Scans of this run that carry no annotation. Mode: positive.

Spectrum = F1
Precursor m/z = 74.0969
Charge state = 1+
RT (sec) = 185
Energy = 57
Ion m/z,Int.
74.0969,999
57.0705,172
56.0501,21
59.2907,11
57.0341,9

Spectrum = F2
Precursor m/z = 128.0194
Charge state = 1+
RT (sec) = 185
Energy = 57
Ion m/z,Int.
118.0353,999
55.0547,646
83.0856,631
62.0136,523
52.0162,472

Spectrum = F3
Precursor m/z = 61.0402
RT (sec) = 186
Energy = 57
Ion m/z,Int.
61.0402,999
51.2756,12

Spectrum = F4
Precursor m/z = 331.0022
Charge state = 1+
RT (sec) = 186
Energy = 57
Ion m/z,Int.
98.9845,999
176.9900,97
174.9930,40

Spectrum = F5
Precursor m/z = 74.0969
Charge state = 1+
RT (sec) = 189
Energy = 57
Ion m/z,Int.
74.0970,999
57.0705,228
56.0501,23

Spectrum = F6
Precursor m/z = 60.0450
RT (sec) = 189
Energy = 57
Ion m/z,Int.
60.0450,999
60.0813,136

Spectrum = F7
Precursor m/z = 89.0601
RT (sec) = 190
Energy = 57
Ion m/z,Int.
72.0448,999
56.4001,105
64.7111,100

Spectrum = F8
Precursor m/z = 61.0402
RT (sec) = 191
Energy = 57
Ion m/z,Int.
61.0403,999

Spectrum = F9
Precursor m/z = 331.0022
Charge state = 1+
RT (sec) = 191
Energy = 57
Ion m/z,Int.
98.9845,999
176.9896,102
174.9930,53

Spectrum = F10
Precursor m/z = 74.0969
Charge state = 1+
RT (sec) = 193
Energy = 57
Ion m/z,Int.
74.0969,999
57.0705,251
56.0500,23

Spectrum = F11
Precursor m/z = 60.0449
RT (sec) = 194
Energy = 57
Ion m/z,Int.
60.0450,999
60.0813,149
59.8903,9

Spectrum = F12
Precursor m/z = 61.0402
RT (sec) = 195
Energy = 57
Ion m/z,Int.
61.0402,999
54.6223,10

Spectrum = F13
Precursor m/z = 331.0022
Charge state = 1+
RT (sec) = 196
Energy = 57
Ion m/z,Int.
98.9845,999
176.9892,90

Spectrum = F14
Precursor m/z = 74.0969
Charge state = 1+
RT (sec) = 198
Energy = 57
Ion m/z,Int.
74.0969,999
57.0705,226
56.0501,23
57.0340,11

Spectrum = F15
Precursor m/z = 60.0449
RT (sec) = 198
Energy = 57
Ion m/z,Int.
60.0450,999
56.5851,12

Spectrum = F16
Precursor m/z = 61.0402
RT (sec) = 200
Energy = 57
Ion m/z,Int.
61.0402,999
59.6336,11

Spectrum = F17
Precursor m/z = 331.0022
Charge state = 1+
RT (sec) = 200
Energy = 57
Ion m/z,Int.
98.9845,999
176.9893,124
174.9919,58
116.9952,41
252.9980,41

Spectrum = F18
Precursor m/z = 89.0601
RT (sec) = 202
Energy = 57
Ion m/z,Int.
72.0450,999
79.9088,80
50.9683,76
54.9031,74
52.0395,68

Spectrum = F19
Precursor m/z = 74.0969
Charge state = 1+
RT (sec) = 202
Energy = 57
Ion m/z,Int.
74.0969,999
57.0704,245
56.0501,28

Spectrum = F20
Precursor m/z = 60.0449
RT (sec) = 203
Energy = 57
Ion m/z,Int.
60.0450,999
60.0814,165

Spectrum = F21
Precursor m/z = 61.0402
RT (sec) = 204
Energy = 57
Ion m/z,Int.
61.0402,999
51.0094,10

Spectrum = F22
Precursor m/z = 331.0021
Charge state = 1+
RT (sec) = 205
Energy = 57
Ion m/z,Int.
98.9846,999
176.9895,89
174.9925,53

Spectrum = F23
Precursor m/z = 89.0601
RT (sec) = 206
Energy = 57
Ion m/z,Int.
72.0450,999
72.9791,83
59.9884,80

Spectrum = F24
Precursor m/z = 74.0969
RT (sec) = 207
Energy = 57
Ion m/z,Int.
74.0970,999
57.0705,228
56.0500,31

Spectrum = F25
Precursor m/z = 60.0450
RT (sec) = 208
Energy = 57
Ion m/z,Int.
60.0450,999
60.0814,142

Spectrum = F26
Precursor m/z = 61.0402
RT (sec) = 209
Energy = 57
Ion m/z,Int.
61.0402,999
51.4423,10

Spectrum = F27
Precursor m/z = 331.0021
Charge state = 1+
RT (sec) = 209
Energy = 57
Ion m/z,Int.
98.9845,999
176.9889,96
174.9927,42
116.9950,40

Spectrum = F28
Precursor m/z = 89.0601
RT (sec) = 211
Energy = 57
Ion m/z,Int.
72.0450,999
71.8173,108

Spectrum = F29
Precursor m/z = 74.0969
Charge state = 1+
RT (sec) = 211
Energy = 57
Ion m/z,Int.
74.0970,999
57.0705,225
56.0501,24
55.0798,9

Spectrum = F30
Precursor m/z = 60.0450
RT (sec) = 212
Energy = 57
Ion m/z,Int.
60.0450,999
60.0814,115
59.4682,11

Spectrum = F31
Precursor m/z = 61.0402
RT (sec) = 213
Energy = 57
Ion m/z,Int.
61.0402,999
55.9697,12

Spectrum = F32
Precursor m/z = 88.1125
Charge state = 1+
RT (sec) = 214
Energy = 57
Ion m/z,Int.
88.1125,999
70.0657,332
60.0814,212

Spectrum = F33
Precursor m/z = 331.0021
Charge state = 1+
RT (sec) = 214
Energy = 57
Ion m/z,Int.
98.9845,999
176.9901,121
174.9926,47

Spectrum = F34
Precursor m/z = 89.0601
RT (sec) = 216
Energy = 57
Ion m/z,Int.
72.0449,999
54.7983,105

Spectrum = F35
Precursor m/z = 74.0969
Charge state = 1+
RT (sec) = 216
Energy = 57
Ion m/z,Int.
74.0970,999
57.0705,224
56.0502,21
53.9908,9

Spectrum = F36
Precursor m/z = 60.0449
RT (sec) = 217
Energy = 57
Ion m/z,Int.
60.0450,999
56.9027,13

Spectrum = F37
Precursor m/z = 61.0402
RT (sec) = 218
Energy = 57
Ion m/z,Int.
61.0402,999
56.2903,12

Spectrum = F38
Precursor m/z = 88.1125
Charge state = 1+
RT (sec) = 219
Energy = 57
Ion m/z,Int.
88.1125,999
70.0655,301
60.0814,194
67.0224,54

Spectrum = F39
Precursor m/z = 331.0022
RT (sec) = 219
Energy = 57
Ion m/z,Int.
98.9846,999
176.9887,101
174.9921,49

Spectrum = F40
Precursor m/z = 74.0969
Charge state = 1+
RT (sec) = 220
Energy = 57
Ion m/z,Int.
74.0969,999
57.0705,204
56.0500,21

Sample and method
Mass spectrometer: Thermo Q Exactive HF hybrid Orbitrap
Preparation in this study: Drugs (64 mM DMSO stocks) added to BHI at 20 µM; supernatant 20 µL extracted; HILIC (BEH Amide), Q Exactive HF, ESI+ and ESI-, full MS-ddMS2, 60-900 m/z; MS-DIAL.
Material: bacterial growth medium
Medium: Brain Heart Infusion
Run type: medium control
Run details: chromatography: HILIC; ACQUITY UPLC BEH Amide (150 x 2.1mm,1.7um)
Study: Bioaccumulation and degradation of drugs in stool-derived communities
